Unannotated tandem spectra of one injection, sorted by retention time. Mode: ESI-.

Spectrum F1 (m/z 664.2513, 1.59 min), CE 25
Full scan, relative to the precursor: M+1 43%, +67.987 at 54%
M/Z       Abundance
-------------------
303.233   999
528.276   809
167.874   261
603.014   255
249.949   253
135.849   235
102.005   229
380.021   227

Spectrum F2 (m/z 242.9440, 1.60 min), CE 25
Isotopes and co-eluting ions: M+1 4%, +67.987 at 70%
M/Z       Abundance
-------------------
174.956   999
146.961   273

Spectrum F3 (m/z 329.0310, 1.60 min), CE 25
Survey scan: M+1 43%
M/Z       Abundance
-------------------
197.061   999
241.051   999
174.956   857
192.929   512
285.042   474
146.923   418
146.960   205
90.933    202
161.883   157
150.001   141

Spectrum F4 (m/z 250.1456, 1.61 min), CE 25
M/Z       Abundance
-------------------
250.146   999
103.919   30
113.989   21
181.918   20
112.985   18
203.876   13
123.056   12
178.886   11
172.995   10

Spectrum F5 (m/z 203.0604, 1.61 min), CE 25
M/Z       Abundance
-------------------
161.013   999
203.061   193
118.966   103
156.999   92
114.938   73
158.997   50
201.044   27
115.920   25
175.066   24
184.876   22

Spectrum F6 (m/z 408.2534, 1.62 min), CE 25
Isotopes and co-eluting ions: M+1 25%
M/Z       Abundance
-------------------
408.254   999
196.038   190
215.228   81
78.958    63
349.056   41
211.208   40

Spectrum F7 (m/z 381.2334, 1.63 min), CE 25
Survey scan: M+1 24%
M/Z       Abundance
-------------------
381.234   999
213.722   130
313.405   36
117.626   35
85.384    32
148.630   30

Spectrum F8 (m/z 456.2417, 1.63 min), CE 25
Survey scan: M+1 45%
M/Z       Abundance
-------------------
388.254   999
174.956   358
214.241   312
301.943   135
222.840   109
330.408   104
106.873   101

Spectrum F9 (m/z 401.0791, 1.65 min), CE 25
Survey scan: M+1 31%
M/Z       Abundance
-------------------
331.110   999
357.088   732
112.985   566
313.099   357
180.973   220
122.018   171

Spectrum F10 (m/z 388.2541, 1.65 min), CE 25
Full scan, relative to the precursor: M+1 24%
M/Z       Abundance
-------------------
388.254   999
174.956   52
213.980   23
357.379   8
198.190   8
223.753   7
241.210   7

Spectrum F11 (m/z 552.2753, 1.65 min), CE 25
M/Z       Abundance
-------------------
267.234   999
492.312   633
224.070   85
327.236   53
283.245   27
217.262   24
242.079   23

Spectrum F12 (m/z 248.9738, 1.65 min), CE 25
M/Z       Abundance
-------------------
248.974   999
112.985   688
180.912   105
180.923   53
180.973   28
154.973   15
136.909   15
136.932   14
198.924   14

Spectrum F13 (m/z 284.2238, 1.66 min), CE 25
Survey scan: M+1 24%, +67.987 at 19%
M/Z       Abundance
-------------------
284.224   999
238.015   195
213.926   104
240.232   61
138.927   41
195.830   39
151.109   36

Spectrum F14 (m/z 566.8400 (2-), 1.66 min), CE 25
M/Z       Abundance
-------------------
215.156   999
509.290   758
294.886   650
661.023   531
1016.771  479
301.909   474
217.378   464
81.907    463
192.442   458
79.969    429

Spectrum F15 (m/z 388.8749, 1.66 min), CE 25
M/Z       Abundance
-------------------
174.956   999
213.753   335
276.896   188
301.900   109
252.903   104
345.213   99
386.413   83

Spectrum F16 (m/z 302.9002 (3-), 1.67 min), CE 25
M/Z       Abundance
-------------------
166.924   999
174.957   186
208.510   178
216.585   177
217.963   177
409.113   159
550.610   157
78.703    155
228.662   154
127.770   154

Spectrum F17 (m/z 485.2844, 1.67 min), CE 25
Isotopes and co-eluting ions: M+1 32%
M/Z       Abundance
-------------------
485.285   999
214.111   30
280.921   22
301.906   17
174.956   13
227.983   11
445.756   11
86.022    9
91.124    9

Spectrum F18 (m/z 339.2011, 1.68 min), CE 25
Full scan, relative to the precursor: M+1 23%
M/Z       Abundance
-------------------
339.201   999
214.613   76
92.599    43
214.593   38
202.963   37
100.216   35
94.700    34
101.796   33
99.475    33

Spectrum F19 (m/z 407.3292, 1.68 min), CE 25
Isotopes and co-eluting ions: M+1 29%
M/Z       Abundance
-------------------
407.328   999
213.863   317
373.253   204
339.203   139
120.982   99
111.056   96

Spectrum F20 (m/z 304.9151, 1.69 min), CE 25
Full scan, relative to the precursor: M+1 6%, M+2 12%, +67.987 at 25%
M/Z       Abundance
-------------------
174.956   999
146.961   167
304.916   34

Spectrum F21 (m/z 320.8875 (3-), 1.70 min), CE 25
M/Z       Abundance
-------------------
174.956   999
146.961   91
214.506   56
264.897   49
146.938   48
276.896   39
190.928   30
302.935   29
458.388   27
194.641   26

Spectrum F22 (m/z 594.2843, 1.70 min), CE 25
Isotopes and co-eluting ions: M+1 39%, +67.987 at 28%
M/Z       Abundance
-------------------
329.251   999
526.298   730
216.014   231
346.301   204
256.836   198
232.891   169

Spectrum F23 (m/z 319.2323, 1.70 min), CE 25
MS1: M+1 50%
M/Z       Abundance
-------------------
319.232   999
174.956   421
217.963   93
189.008   76
112.985   74
144.960   63

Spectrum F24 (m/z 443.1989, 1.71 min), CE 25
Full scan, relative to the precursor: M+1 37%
M/Z       Abundance
-------------------
103.920   999
238.932   814
279.091   693
357.163   622
102.956   617

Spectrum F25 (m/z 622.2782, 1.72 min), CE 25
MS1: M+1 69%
M/Z       Abundance
-------------------
329.249   999
301.951   505
607.736   436
112.985   410
221.987   368
373.931   355
260.148   349

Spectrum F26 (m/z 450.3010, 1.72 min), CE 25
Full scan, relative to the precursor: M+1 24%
M/Z       Abundance
-------------------
450.302   999
253.218   231
224.069   122
78.958    87
174.956   46
188.229   41
318.103   41

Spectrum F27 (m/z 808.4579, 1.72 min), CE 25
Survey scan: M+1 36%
M/Z       Abundance
-------------------
808.466   999
255.233   529
749.383   451
311.161   440
164.928   334
301.913   291
217.958   280
119.947   239

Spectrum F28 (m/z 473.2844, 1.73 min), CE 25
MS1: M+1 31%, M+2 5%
M/Z       Abundance
-------------------
473.284   999
214.379   10
214.402   10
301.945   10
174.956   7

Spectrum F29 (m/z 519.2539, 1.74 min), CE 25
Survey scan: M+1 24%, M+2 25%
M/Z       Abundance
-------------------
174.956   999
304.919   716
301.900   682
461.857   547
329.718   510
205.872   505
85.912    466
83.028    420

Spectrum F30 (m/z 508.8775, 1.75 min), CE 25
M/Z       Abundance
-------------------
304.915   999
281.249   746
174.956   445
152.996   92
304.954   60
145.949   52
280.043   46
217.084   45

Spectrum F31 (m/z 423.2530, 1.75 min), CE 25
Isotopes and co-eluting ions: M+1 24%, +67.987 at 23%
M/Z       Abundance
-------------------
255.234   999
218.983   405
214.076   298
214.055   116
174.956   113
167.010   103
199.780   97
255.754   94

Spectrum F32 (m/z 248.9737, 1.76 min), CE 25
M/Z       Abundance
-------------------
248.974   999
112.985   779
180.912   123
180.924   52
180.973   30
136.910   21
205.160   18
136.931   18

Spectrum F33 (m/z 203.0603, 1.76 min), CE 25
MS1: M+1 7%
M/Z       Abundance
-------------------
161.013   999
203.061   228
118.966   105
114.938   92
156.999   83
158.997   39
99.925    27
175.065   24
201.045   21

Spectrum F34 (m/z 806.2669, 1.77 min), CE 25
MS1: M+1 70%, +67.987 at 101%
M/Z       Abundance
-------------------
174.956   999
214.847   326
736.588   290
242.944   247
214.828   240
631.421   231
116.870   199
104.968   195

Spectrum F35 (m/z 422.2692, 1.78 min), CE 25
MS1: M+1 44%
M/Z       Abundance
-------------------
422.269   999
290.261   274
196.038   172
78.958    71
174.956   68
137.857   65
164.118   65

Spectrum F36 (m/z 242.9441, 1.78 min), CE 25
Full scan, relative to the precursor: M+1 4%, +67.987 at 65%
M/Z       Abundance
-------------------
174.956   999
146.961   279

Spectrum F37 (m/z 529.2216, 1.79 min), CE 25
M/Z       Abundance
-------------------
215.090   999
462.076   706
507.880   669
226.095   622
460.269   621
309.679   609
100.018   586
390.346   582
278.918   554

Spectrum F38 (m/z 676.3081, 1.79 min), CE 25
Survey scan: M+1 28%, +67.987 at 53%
M/Z       Abundance
-------------------
112.985   999
214.177   187
180.973   89
612.998   80
553.591   68
148.950   61

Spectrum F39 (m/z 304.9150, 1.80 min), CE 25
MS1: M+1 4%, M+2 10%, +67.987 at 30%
M/Z       Abundance
-------------------
174.956   999
146.961   166
304.914   34

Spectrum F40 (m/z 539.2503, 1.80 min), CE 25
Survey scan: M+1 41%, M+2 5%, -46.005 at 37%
M/Z       Abundance
-------------------
493.243   999
214.093   375
255.235   245
174.956   178
102.857   117

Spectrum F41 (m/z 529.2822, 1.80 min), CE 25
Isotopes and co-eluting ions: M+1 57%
M/Z       Abundance
-------------------
214.595   999
262.197   455
126.133   386

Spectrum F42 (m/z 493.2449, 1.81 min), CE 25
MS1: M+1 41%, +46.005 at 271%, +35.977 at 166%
M/Z       Abundance
-------------------
225.050   999
493.244   964
335.157   857
224.132   622
214.101   291
174.957   229
288.938   201
267.234   194
268.237   169
349.159   155

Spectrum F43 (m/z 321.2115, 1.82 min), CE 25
M/Z       Abundance
-------------------
321.211   999
174.956   778
146.961   163
146.938   62
191.945   61
96.959    50
264.898   44
190.928   32
280.297   24
252.945   21

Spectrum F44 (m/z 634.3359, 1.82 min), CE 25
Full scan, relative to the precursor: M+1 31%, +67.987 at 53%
M/Z       Abundance
-------------------
112.985   999
217.263   54
481.372   44
568.608   39
135.854   36

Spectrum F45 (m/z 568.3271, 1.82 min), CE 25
M/Z       Abundance
-------------------
255.234   999
508.320   478
283.256   422
282.253   400
281.249   341
270.077   51
168.043   45
490.907   35
350.256   33
116.863   31

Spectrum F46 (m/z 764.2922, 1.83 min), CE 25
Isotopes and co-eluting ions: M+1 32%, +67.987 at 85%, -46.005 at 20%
M/Z       Abundance
-------------------
174.956   999
242.944   131
433.241   86
402.262   73

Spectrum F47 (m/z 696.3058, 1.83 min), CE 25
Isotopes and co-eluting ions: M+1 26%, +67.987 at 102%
M/Z       Abundance
-------------------
174.956   999
146.961   316
154.109   83
178.941   80
397.405   80

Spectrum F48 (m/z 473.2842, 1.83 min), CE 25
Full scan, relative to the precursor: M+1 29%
M/Z       Abundance
-------------------
473.284   999
214.124   27
223.940   12
368.992   11
401.984   11
292.118   10
344.777   10

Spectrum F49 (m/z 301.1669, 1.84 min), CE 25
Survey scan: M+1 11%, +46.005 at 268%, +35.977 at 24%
M/Z       Abundance
-------------------
301.167   999
164.927   194
217.072   59
285.136   36
255.233   34
174.956   27
241.045   10

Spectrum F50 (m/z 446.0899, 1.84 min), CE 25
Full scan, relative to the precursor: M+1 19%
M/Z       Abundance
-------------------
401.092   999
357.102   277
446.093   237
373.100   157
174.956   97
301.904   84
402.102   76
405.319   61
224.959   59
275.163   56

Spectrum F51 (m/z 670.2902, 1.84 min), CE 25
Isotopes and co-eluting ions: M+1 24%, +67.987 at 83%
M/Z       Abundance
-------------------
174.956   999
146.960   261
301.955   46
98.063    39
118.966   35
77.915    33

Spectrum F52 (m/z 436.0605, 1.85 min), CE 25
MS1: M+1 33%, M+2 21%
M/Z       Abundance
-------------------
391.064   999
436.062   269
347.538   52
130.482   49
112.437   37

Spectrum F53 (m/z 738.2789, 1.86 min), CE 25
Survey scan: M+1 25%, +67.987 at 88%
M/Z       Abundance
-------------------
174.956   999
242.944   130
146.961   78
215.971   49
549.669   33
152.109   31

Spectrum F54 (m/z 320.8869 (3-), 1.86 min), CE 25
M/Z       Abundance
-------------------
174.956   999
146.961   101
215.136   67
146.939   60
264.896   50
190.929   32
139.283   31
314.555   30
526.813   30
99.101    30

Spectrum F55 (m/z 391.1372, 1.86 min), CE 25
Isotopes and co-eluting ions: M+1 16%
M/Z       Abundance
-------------------
391.139   999
255.234   141
174.956   59
89.024    48
347.150   44
254.923   40
152.996   36
241.190   35
277.764   34
267.080   34

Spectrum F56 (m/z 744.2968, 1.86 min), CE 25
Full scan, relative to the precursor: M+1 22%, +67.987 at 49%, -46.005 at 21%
M/Z       Abundance
-------------------
112.985   999
180.973   77
661.440   55
248.960   54
133.904   47
253.028   47

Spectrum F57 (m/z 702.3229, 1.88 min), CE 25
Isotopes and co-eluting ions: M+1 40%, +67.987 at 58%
M/Z       Abundance
-------------------
112.985   999
180.972   90
379.204   47
213.758   47
656.131   47
386.202   46
688.494   43
486.801   41
131.825   41
504.686   40

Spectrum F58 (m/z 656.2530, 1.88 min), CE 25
M/Z       Abundance
-------------------
656.254   999
596.284   143
89.117    45
160.168   43

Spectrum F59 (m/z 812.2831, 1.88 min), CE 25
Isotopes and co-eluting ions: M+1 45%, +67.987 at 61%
M/Z       Abundance
-------------------
112.985   999
180.973   235
248.961   215
174.957   134
115.070   123
79.943    121
84.869    120

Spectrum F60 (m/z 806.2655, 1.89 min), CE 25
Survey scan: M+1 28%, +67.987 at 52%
M/Z       Abundance
-------------------
174.956   999
242.943   415
214.882   111
146.961   73
628.284   72
458.458   70
736.606   69
509.589   69

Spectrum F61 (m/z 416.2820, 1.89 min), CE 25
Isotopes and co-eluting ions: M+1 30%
M/Z       Abundance
-------------------
215.215   999
276.451   480
167.409   476
184.439   417
205.517   416
111.132   400

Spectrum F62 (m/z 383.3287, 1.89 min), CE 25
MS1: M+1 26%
M/Z       Abundance
-------------------
383.329   999
145.098   51
213.959   47
259.218   24
173.863   23
80.110    22
99.870    20

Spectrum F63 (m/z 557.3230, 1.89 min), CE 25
M/Z       Abundance
-------------------
332.267   999
301.952   572
282.251   545
507.332   400
331.265   393
238.087   376
281.250   343
293.805   326
103.106   304

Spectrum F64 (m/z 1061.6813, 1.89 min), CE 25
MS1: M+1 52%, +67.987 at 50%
M/Z       Abundance
-------------------
480.311   999
506.329   868
281.249   758
255.233   430
255.896   176
1053.570  163
116.130   138
727.019   137
466.543   135

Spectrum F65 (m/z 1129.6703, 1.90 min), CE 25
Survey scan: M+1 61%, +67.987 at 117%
M/Z       Abundance
-------------------
112.985   999
1037.788  112
859.237   112
480.310   106
650.757   105
819.958   105
693.461   104
109.954   91

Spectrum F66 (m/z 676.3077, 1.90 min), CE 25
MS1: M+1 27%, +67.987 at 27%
M/Z       Abundance
-------------------
112.985   999
562.249   76
180.973   75
214.249   68
480.312   28
546.237   23
105.091   22
478.177   21
81.098    21

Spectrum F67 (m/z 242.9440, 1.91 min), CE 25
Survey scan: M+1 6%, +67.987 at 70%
M/Z       Abundance
-------------------
174.956   999
146.961   270

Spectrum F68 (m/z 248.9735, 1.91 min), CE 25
M/Z       Abundance
-------------------
248.974   999
112.985   479
180.912   63
180.924   36
136.909   18
180.973   11

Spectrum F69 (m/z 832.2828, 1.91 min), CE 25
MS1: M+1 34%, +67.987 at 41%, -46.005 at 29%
M/Z       Abundance
-------------------
174.956   999
242.943   439
721.382   91
368.200   78
78.023    74
106.143   73

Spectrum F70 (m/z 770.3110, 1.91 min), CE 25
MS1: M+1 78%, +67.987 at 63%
M/Z       Abundance
-------------------
112.985   999
214.063   102
214.085   88
180.972   87
172.022   56
79.972    56

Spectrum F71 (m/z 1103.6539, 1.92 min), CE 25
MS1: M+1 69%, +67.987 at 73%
M/Z       Abundance
-------------------
112.985   999
215.026   387
557.739   216
1012.007  196
467.312   195
671.047   185
92.020    170
271.312   166
121.842   158

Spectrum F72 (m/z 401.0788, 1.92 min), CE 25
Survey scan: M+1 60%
M/Z       Abundance
-------------------
357.093   999
331.111   935
313.102   390
331.151   254
388.741   246
112.984   245
166.966   212
183.139   205
165.001   192
120.108   185

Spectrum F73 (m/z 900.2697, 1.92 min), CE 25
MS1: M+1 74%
M/Z       Abundance
-------------------
174.956   999
242.944   730
687.066   172
141.063   148

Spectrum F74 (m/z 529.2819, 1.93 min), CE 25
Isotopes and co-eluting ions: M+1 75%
M/Z       Abundance
-------------------
332.269   999
214.021   655
151.870   240
183.969   207
243.743   197
145.033   195
89.939    174

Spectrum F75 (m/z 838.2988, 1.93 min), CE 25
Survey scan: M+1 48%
M/Z       Abundance
-------------------
112.985   999
248.960   317
214.040   308
180.973   182
150.961   153
78.952    145
582.100   144
445.021   143
187.056   143
281.918   141

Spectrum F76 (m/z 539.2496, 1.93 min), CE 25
M/Z       Abundance
-------------------
480.312   999
255.234   913
112.985   507
91.081    475

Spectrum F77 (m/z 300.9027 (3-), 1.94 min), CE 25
M/Z       Abundance
-------------------
164.927   999
174.955   152
213.792   150
232.915   100
307.091   95
217.512   78
302.698   77
521.563   72
204.931   72
631.264   72

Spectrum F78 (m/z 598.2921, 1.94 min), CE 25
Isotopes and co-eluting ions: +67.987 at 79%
M/Z       Abundance
-------------------
102.956   999
305.251   380
470.347   324
415.219   280
281.247   274
90.023    261
84.978    248

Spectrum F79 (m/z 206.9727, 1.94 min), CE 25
M/Z       Abundance
-------------------
162.983   999
206.973   512
118.992   136

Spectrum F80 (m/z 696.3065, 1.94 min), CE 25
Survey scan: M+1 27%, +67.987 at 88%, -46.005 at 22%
M/Z       Abundance
-------------------
174.956   999
146.961   216
301.946   34
356.669   24
104.012   22

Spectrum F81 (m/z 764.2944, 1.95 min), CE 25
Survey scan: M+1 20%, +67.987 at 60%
M/Z       Abundance
-------------------
174.956   999
146.960   97
214.154   76
242.944   63
554.260   38
726.136   34
310.751   32
224.803   29

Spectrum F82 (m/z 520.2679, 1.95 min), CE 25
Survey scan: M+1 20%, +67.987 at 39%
M/Z       Abundance
-------------------
255.234   999
452.280   720
196.038   111
301.951   59
420.224   45
201.254   39
487.573   36
214.050   34

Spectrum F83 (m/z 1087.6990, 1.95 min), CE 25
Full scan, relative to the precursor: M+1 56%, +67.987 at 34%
M/Z       Abundance
-------------------
506.327   999
281.249   540
213.865   134
213.844   87
1053.957  57
854.721   54
563.288   53
499.721   50
92.948    48
130.013   48

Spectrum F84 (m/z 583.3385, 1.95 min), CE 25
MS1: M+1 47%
M/Z       Abundance
-------------------
171.998   999
537.231   960
160.622   945
329.622   811
291.135   782
206.269   724

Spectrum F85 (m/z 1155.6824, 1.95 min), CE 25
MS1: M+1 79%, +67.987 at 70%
M/Z       Abundance
-------------------
112.985   999
84.025    92
716.384   82
301.952   79
1051.593  76
337.291   72
287.360   66

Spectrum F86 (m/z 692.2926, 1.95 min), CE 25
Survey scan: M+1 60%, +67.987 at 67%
M/Z       Abundance
-------------------
102.956   999
112.985   562
687.154   163
170.945   157
407.366   140
287.957   138
84.913    137
220.952   134
186.956   132

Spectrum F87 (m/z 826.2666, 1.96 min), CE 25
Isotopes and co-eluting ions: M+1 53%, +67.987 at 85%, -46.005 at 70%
M/Z       Abundance
-------------------
174.957   999
420.757   422
667.592   387
99.105    327
77.917    324

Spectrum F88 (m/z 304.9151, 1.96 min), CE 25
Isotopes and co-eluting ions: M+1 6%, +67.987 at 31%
M/Z       Abundance
-------------------
174.956   999
146.961   169
304.913   36
213.757   21

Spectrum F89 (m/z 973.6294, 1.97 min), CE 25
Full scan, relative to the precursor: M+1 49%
M/Z       Abundance
-------------------
452.279   999
255.233   989
281.250   241
478.295   151
811.231   133
341.010   130
769.777   125
762.633   123
420.991   119
486.939   113

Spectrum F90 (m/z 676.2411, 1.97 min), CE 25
M/Z       Abundance
-------------------
112.985   999
562.247   345
174.955   129
281.247   103
180.972   82
253.789   81
238.117   80
389.836   75
79.099    70

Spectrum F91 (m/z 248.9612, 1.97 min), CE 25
M/Z       Abundance
-------------------
112.985   999
180.912   117
180.922   100
136.909   51
215.260   47
164.926   24
115.920   22
130.141   21
126.903   20

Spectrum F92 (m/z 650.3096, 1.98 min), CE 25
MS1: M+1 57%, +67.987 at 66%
M/Z       Abundance
-------------------
213.926   999
128.959   785
536.229   756
90.988    403
176.960   352
79.918    331
174.956   309

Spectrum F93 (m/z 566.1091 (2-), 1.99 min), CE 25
M/Z       Abundance
-------------------
506.327   999
281.250   686
224.070   60

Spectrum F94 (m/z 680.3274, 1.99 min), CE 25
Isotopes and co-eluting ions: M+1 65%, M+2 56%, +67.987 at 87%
M/Z       Abundance
-------------------
158.977   999
115.920   400
130.983   161
432.671   115
362.170   110
229.079   103
625.294   101
651.169   99
82.958    97
102.112   97

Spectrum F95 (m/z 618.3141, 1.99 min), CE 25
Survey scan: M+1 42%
M/Z       Abundance
-------------------
96.969    999
96.960    976
78.958    269
301.953   191
281.251   136
406.302   112
104.019   110
314.849   107
95.123    87

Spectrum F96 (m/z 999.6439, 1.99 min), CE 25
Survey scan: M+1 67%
M/Z       Abundance
-------------------
281.250   999
478.297   517
219.863   73
222.778   72
88.121    66
206.232   62

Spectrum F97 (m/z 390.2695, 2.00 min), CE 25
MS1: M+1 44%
M/Z       Abundance
-------------------
390.270   999
174.956   22
301.946   20
222.835   15
208.836   15
269.883   14
128.105   13

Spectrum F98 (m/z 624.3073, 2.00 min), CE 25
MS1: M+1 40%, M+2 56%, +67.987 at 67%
M/Z       Abundance
-------------------
102.956   999
532.838   138
200.821   123
115.057   103

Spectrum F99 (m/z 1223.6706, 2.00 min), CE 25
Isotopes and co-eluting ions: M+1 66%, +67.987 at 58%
M/Z       Abundance
-------------------
112.985   999
214.813   195
233.261   99
440.918   95
380.656   93
300.233   90
189.228   87
593.931   86
212.953   84
167.966   82

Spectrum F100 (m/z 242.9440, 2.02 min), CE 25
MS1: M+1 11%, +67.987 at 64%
M/Z       Abundance
-------------------
174.956   999
146.961   275

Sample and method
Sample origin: Homo sapiens
Instrument: ABI Sciex 6600 TripleTOF
Preparation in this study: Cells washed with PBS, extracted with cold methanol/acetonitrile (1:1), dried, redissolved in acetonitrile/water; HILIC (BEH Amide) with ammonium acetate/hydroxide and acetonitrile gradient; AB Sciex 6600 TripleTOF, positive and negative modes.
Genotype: wild type
Material: Cultured cells
Strain: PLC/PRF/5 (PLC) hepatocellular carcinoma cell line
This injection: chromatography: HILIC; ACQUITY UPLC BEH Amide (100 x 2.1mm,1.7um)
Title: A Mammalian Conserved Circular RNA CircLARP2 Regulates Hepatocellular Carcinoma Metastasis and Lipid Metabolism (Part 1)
